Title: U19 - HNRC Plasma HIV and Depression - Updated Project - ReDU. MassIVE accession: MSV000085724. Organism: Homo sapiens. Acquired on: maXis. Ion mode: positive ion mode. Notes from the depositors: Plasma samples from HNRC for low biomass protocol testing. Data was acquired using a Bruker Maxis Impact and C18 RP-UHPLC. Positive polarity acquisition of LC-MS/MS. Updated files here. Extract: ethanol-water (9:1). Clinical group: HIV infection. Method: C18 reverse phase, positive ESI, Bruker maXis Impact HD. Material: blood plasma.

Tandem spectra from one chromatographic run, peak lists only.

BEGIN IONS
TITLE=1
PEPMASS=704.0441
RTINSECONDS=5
602.0204 8
622.0237 3
644.0118 100
645.0186 19
END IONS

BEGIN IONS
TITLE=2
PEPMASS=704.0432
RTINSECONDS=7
84.0807 9
602.0272 17
622.0279 8
644.0089 100
645.0158 18
685.9900 8
END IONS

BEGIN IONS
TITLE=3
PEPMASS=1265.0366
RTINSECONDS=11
90.9786 20
106.9514 7
158.9642 65
159.9707 6
174.9374 8
191.0769 6
216.9226 7
220.9328 6
226.9518 100
227.9565 8
234.8922 6
242.9264 22
272.9445 24
288.9235 26
289.9263 6
304.8963 13
430.9124 6
644.0142 13
END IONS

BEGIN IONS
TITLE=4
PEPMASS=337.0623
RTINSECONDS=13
132.0036 54
138.0529 12
146.0193 35
160.0349 12
175.0461 25
178.0091 25
189.0607 8
203.0769 35
204.0247 73
217.0560 8
221.0509 13
233.0515 21
235.0660 8
247.0638 9
261.0458 16
279.0568 75
280.0602 11
337.0625 100
END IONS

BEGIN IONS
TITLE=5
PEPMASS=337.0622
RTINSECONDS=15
132.0034 57
138.0527 8
146.0194 52
160.0334 8
164.0302 8
175.0463 25
178.0093 33
189.0605 8
203.0778 28
204.0255 71
205.0280 7
221.0519 12
221.0868 10
233.0502 23
235.0663 7
261.0468 15
279.0573 73
337.0627 100
END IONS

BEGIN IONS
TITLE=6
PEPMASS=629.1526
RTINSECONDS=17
160.0599 8
204.0224 4
287.0521 2
293.0992 5
302.0157 2
315.0789 18
331.0463 15
335.0431 3
337.0619 100
338.0685 10
339.0693 5
353.0313 2
END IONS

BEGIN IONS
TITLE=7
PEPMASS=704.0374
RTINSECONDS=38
602.0273 5
622.0374 5
644.0095 100
645.0010 12
END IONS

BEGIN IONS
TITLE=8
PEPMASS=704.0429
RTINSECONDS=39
602.0186 16
622.0320 9
644.0100 100
645.0172 6
677.9924 6
END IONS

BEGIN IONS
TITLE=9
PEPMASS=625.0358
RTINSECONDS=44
393.9719 3
455.9884 2
475.9954 3
477.9899 5
540.0064 12
558.0167 4
622.0290 100
623.0319 19
END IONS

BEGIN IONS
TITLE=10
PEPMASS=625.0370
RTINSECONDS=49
393.9719 2
455.9886 2
475.9935 3
477.9899 5
540.0063 12
558.0170 4
622.0290 100
623.0318 19
END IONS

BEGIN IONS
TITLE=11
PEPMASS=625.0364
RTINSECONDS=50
393.9717 2
455.9900 2
475.9933 2
477.9896 4
540.0060 12
558.0174 4
622.0291 100
623.0318 19
END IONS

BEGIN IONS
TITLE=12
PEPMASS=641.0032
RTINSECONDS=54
582.0170 48
602.0236 100
END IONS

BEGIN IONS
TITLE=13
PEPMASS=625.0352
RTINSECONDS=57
393.9721 3
455.9882 3
475.9950 3
477.9891 5
540.0065 12
558.0187 4
622.0288 100
623.0321 19
END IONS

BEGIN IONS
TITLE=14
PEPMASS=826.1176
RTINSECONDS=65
146.0614 2
188.0714 31
189.0753 5
205.0964 12
622.0289 100
623.0276 12
624.0296 3
END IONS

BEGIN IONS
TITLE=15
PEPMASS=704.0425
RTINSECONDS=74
602.0159 17
622.0163 5
644.0099 100
645.0152 12
646.0186 4
END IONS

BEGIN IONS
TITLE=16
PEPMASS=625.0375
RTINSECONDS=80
393.9714 3
455.9885 2
475.9937 3
477.9900 5
540.0063 12
558.0186 4
622.0289 100
623.0319 19
END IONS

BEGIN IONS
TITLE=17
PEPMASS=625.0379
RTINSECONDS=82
393.9710 3
455.9890 2
475.9926 3
477.9895 4
540.0068 13
558.0179 4
622.0289 100
623.0317 18
END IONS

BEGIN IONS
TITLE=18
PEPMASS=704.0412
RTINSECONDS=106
84.0826 4
602.0214 12
622.0281 7
644.0098 100
645.0104 20
END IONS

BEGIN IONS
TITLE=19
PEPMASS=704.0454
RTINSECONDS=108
602.0167 17
603.0270 5
622.0229 9
644.0103 100
645.0085 14
END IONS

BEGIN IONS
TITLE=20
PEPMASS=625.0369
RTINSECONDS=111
393.9709 2
455.9875 2
475.9958 3
477.9896 5
540.0066 12
558.0173 4
622.0292 100
623.0323 19
END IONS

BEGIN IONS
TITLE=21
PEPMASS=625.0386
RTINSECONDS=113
393.9721 3
455.9875 2
475.9941 3
477.9897 4
540.0064 12
558.0177 4
622.0286 100
623.0317 19
END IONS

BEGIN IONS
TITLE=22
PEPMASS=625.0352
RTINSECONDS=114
393.9704 3
455.9889 2
475.9948 2
477.9894 4
540.0071 13
558.0161 4
622.0284 100
623.0321 19
END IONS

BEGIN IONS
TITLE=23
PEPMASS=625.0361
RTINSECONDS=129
393.9715 3
455.9886 3
475.9946 2
477.9899 5
540.0069 12
558.0174 4
622.0286 100
623.0317 19
END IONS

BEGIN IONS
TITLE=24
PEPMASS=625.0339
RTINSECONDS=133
393.9711 3
455.9876 2
475.9954 2
477.9905 5
540.0063 12
558.0175 4
622.0288 100
623.0316 19
END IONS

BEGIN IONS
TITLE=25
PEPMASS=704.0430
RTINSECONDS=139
602.0256 10
644.0104 100
645.0112 8
END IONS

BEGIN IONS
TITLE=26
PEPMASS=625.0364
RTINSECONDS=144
393.9723 3
455.9887 3
475.9948 2
477.9904 5
540.0068 12
558.0173 4
622.0291 100
623.0322 19
END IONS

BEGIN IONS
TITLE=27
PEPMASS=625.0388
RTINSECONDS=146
393.9718 2
455.9886 2
475.9929 2
477.9896 5
540.0065 11
558.0176 4
622.0288 100
623.0317 19
END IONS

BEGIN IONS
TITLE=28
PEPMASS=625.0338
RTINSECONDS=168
393.9712 3
413.9782 2
455.9883 3
475.9941 3
477.9899 5
540.0065 13
558.0167 4
622.0286 100
623.0320 19
END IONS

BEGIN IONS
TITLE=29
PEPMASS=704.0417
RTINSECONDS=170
602.0256 16
622.0158 7
644.0126 100
645.0165 10
685.9692 5
END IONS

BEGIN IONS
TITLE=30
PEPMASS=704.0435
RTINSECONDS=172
602.0333 7
622.0287 11
644.0126 100
645.0121 17
646.0184 4
END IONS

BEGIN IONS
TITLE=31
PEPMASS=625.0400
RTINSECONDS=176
393.9713 2
455.9891 2
475.9952 3
477.9897 4
540.0066 12
558.0179 4
622.0289 100
623.0319 20
END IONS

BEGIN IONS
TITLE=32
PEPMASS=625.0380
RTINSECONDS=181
393.9712 3
455.9882 2
475.9938 3
477.9903 5
540.0068 12
558.0167 4
622.0288 100
623.0315 18
END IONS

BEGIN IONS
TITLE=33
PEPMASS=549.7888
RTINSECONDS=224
110.0720 100
111.0746 6
158.0916 7
159.0932 35
165.0794 8
169.0766 6
175.1199 22
216.1018 7
228.0977 6
246.1118 6
271.1778 9
296.1510 37
297.1567 6
306.1195 8
324.1468 21
339.1313 6
357.1427 6
549.7870 23
END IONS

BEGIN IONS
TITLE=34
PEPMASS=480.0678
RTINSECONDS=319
304.0352 100
305.0386 16
306.0325 33
307.0356 4
END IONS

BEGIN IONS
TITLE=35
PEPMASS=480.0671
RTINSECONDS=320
304.0352 100
305.0387 15
306.0325 32
307.0360 3
END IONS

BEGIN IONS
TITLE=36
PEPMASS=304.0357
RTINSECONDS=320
184.0359 5
217.0319 1
233.9935 3
236.0320 2
240.0285 2
240.0619 2
241.0725 2
248.0080 13
249.0097 2
250.0083 5
262.9986 2
268.0606 2
276.0027 4
277.0111 2
278.0020 2
289.0105 3
304.0345 100
END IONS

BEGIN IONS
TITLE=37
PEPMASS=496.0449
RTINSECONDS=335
95.0141 2
113.0235 2
131.0323 2
141.0183 9
159.0288 3
285.0190 3
287.0343 2
317.9960 22
319.0001 5
320.0119 100
321.0153 16
322.0092 33
323.0129 2
362.0205 3
460.0302 2
END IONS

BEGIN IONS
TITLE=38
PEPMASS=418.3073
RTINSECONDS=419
90.0564 15
114.0667 3
132.0774 100
133.0804 5
418.3043 10
END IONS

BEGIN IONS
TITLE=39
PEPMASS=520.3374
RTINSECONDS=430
164.0812 8
176.0825 18
184.0700 4
196.0726 100
197.0753 13
198.0880 4
204.0853 3
210.0895 6
222.0876 32
223.0900 7
240.0998 51
241.1021 5
244.1189 4
258.1093 38
259.1170 5
333.0755 4
339.2893 5
520.3353 15
END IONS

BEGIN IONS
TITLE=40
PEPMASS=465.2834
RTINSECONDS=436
81.0708 3
95.0865 3
158.9973 3
263.2379 3
287.2421 4
292.3005 89
293.3049 18
310.3107 34
311.3173 6
337.2077 5
351.2143 6
379.2099 4
390.2763 8
446.3081 4
465.2819 100
END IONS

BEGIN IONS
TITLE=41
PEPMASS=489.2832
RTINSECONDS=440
104.9917 5
159.1177 12
171.1147 5
201.1679 6
213.1654 6
227.1797 7
251.1819 6
293.2297 10
311.2433 9
325.2150 9
341.1790 5
437.1935 8
473.2858 6
489.2820 100
END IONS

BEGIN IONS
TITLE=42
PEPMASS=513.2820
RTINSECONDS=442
95.0883 4
105.0728 5
125.0549 4
180.1002 4
190.0621 5
246.1082 5
260.1081 4
337.2010 8
361.2084 8
379.2201 10
380.2161 8
513.2826 100
END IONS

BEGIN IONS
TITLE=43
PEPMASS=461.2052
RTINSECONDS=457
121.1037 7
124.9408 9
155.0087 5
159.1227 5
177.0069 5
186.1364 4
191.0243 5
219.0165 5
238.1334 4
247.1402 5
254.1362 6
301.2078 4
331.2206 4
337.2044 5
355.2218 6
373.2276 5
459.3173 5
461.2053 100
END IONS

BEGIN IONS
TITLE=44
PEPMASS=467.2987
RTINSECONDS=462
89.0587 3
105.0690 3
119.0852 3
131.0874 3
133.0880 3
147.1165 3
155.0104 6
161.1302 3
201.1658 3
294.3133 10
335.2303 4
337.2152 3
339.2172 3
343.1950 4
353.2368 3
465.2723 6
467.2981 100
END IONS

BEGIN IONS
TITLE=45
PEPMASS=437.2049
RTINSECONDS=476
95.0875 2
124.9402 4
155.0103 11
437.2044 100
END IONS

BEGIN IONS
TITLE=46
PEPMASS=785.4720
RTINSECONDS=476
80.9492 4
95.0863 4
97.1041 3
139.1486 3
155.0112 100
239.2369 22
240.2449 5
393.2386 37
394.2419 5
437.2068 9
438.2102 3
663.0644 4
END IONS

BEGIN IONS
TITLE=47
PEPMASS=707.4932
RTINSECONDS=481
140.9769 1
449.3024 1
467.2994 1
644.0155 1
707.4931 100
END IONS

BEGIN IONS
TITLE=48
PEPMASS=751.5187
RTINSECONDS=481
425.2938 7
437.2037 4
493.3956 8
751.5155 100
END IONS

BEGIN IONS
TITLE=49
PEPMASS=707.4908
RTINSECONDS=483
107.0878 4
197.0855 5
305.2446 5
437.2063 8
449.2851 5
467.2919 7
707.4898 100
END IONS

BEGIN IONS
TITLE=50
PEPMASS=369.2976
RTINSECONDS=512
325.3260 5
369.2981 100
END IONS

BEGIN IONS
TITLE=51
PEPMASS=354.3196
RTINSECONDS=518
95.0880 16
97.0472 5
99.0627 11
103.0581 6
113.0797 12
114.0366 6
114.0666 100
117.0739 9
131.0908 5
END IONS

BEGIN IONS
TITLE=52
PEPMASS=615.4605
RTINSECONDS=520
279.2328 5
336.2290 5
349.2108 4
421.2299 15
597.4471 10
598.4529 4
612.4156 5
613.4414 23
615.4597 100
END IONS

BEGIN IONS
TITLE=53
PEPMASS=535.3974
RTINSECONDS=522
109.1028 3
133.1002 3
137.1319 5
219.1373 6
255.1589 3
339.2512 100
340.2547 21
343.1950 3
345.2827 2
349.2099 7
359.2954 3
361.2072 3
373.2722 3
421.2330 10
501.3894 4
532.3913 3
533.3729 10
535.3982 15
END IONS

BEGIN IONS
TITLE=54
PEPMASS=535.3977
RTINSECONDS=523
95.0859 10
119.0874 4
121.1027 4
205.1609 4
283.1895 6
339.2517 100
340.2527 28
341.2492 5
343.1887 4
349.2156 7
397.2321 9
421.2371 12
479.2509 4
499.3332 9
501.4022 4
533.3284 4
533.3834 9
535.3947 29
END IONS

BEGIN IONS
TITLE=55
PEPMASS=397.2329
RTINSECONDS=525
325.2121 100
326.2173 30
397.2318 52
END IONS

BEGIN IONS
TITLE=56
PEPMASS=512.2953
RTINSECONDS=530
109.1010 6
130.0417 100
163.1481 5
165.1663 4
175.1518 5
184.8912 6
247.2404 8
257.2514 6
265.2565 13
325.2088 13
397.2336 22
457.2079 6
509.3542 6
END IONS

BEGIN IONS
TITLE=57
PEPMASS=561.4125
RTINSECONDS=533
261.1454 3
281.1659 5
283.1812 3
337.2367 8
339.2497 7
485.3943 3
559.0662 3
559.1311 87
559.3472 3
559.3979 18
561.4142 100
END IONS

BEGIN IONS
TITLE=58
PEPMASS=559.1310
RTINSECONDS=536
69.0719 2
80.9485 3
223.0661 5
225.0631 5
277.1354 3
281.1767 4
287.0090 5
299.0634 6
301.0713 4
337.2328 3
339.2479 3
351.2271 3
356.0728 4
357.0705 4
359.0719 3
557.3768 4
557.4474 4
559.1312 100
END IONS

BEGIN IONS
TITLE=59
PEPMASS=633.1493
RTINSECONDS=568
223.0622 3
224.0643 3
225.0508 4
285.0084 2
297.0837 2
299.0683 2
301.0612 5
302.0602 2
355.0700 9
356.0694 6
357.0701 10
358.0652 2
360.0308 2
361.0288 2
373.1014 2
465.2317 2
631.4886 5
633.1503 100
END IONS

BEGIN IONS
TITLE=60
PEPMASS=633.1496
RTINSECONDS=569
223.0651 3
224.0637 2
225.0621 3
268.9970 1
285.0104 3
286.0085 2
287.0070 3
299.0651 3
300.0630 2
301.0605 3
355.0697 5
356.0691 4
357.0693 11
358.0693 2
371.1034 2
373.0984 1
431.0834 2
633.1497 100
END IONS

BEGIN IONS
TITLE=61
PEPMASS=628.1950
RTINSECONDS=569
223.0636 49
224.0644 12
225.0433 17
266.9981 9
281.0522 18
285.0108 33
286.0129 9
297.0820 7
299.0626 38
300.0602 11
341.0189 10
355.0702 100
356.0708 39
357.0678 19
359.0299 24
360.0316 8
371.1011 17
429.0902 11
END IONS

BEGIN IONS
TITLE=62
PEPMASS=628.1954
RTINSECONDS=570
73.0471 10
149.0458 10
167.0557 9
223.0648 62
224.0669 10
225.0412 16
266.9984 14
281.0508 15
285.0110 52
286.0112 7
299.0612 46
300.0657 9
355.0705 100
356.0703 35
357.0713 21
359.0295 27
371.0993 26
429.0912 10
END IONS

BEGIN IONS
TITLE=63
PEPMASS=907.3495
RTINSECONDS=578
907.3499 100
907.5643 2
END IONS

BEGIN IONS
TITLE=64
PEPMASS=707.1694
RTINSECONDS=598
223.0659 4
224.0627 2
225.0594 2
285.0098 2
287.0098 2
299.0609 3
301.0616 3
355.0705 5
356.0712 4
357.0692 8
358.0645 2
359.0307 4
361.0267 4
371.0993 2
372.1017 2
373.0979 2
431.0902 2
707.1678 100
END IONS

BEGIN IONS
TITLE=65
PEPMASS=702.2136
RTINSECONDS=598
223.0634 45
225.0425 13
281.0523 14
285.0112 25
299.0617 44
300.0661 11
341.0183 18
355.0712 100
356.0710 33
357.0677 17
359.0294 47
360.0287 10
361.0271 10
371.1004 28
372.1006 11
373.0859 9
429.0887 29
430.0858 15
END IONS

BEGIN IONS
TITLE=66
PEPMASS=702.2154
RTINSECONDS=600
149.0472 12
223.0643 48
224.0645 11
225.0434 21
266.9977 12
281.0510 19
285.0125 34
299.0638 48
300.0611 22
355.0707 100
356.0728 24
357.0708 23
359.0277 46
361.0237 11
371.1008 30
429.0892 32
430.0930 11
431.0922 11
END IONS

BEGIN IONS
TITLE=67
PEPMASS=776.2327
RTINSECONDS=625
167.0561 16
223.0647 35
225.0454 16
281.0522 16
285.0097 20
297.0860 13
299.0633 39
341.0214 13
355.0708 100
356.0716 40
357.0679 20
359.0285 30
360.0263 13
361.0269 11
371.1008 34
429.0901 33
430.0934 12
445.1227 11
END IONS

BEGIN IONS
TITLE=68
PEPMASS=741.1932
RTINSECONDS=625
147.0663 12
149.0456 27
167.0557 26
225.0443 22
239.0929 21
240.0937 11
281.0515 33
299.0628 100
300.0635 22
301.0585 13
341.0207 20
344.9770 16
355.0700 16
359.0272 48
360.0286 16
415.0384 24
416.0346 18
429.0863 11
END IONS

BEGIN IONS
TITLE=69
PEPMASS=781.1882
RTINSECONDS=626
223.0649 6
225.0444 3
285.0105 4
299.0643 7
301.0613 5
343.0141 3
355.0705 11
356.0699 10
357.0680 12
358.0701 4
359.0299 5
360.0279 4
361.0290 8
371.1041 5
372.1017 5
373.1011 5
431.0899 4
781.1857 100
END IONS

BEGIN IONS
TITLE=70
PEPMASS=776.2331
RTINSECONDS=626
167.0569 9
223.0643 29
225.0466 10
281.0522 16
285.0103 17
297.0851 8
299.0613 39
300.0626 12
341.0190 11
355.0705 100
356.0712 32
357.0673 21
359.0291 35
360.0283 13
371.1019 36
372.1026 14
429.0898 23
445.1214 9
END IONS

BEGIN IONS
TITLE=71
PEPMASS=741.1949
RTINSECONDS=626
73.0472 13
147.0694 10
149.0447 30
167.0565 20
221.0846 18
225.0440 14
239.0948 24
281.0515 29
299.0625 100
300.0632 20
341.0178 12
344.9778 15
355.0732 12
359.0288 44
360.0318 19
415.0376 22
416.0378 12
429.0901 11
END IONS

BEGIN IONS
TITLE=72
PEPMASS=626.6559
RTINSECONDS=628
190.9008 5
268.9840 3
355.0763 3
393.9676 6
394.9749 6
395.9790 5
416.9747 3
477.0093 4
477.9937 7
479.9909 4
540.0076 5
541.0134 13
542.0078 12
559.0156 5
622.0333 5
623.0306 100
624.0345 84
625.0349 5
END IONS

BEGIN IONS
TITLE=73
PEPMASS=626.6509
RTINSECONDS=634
142.9345 3
164.9209 4
190.9007 4
222.8809 4
355.0723 6
395.9744 6
414.9808 3
415.9732 5
477.9917 4
478.9931 5
479.9970 4
541.0065 8
542.0121 7
559.0200 5
622.0322 6
623.0323 100
624.0341 89
625.0414 12
END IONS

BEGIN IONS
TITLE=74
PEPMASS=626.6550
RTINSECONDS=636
190.9043 5
223.0653 6
351.9590 5
355.0701 7
413.9844 6
414.9847 5
476.9999 7
477.9842 6
478.9940 6
479.9980 5
540.0062 6
541.0071 26
542.0117 7
559.0265 5
622.0283 7
623.0327 100
624.0347 92
625.0415 11
END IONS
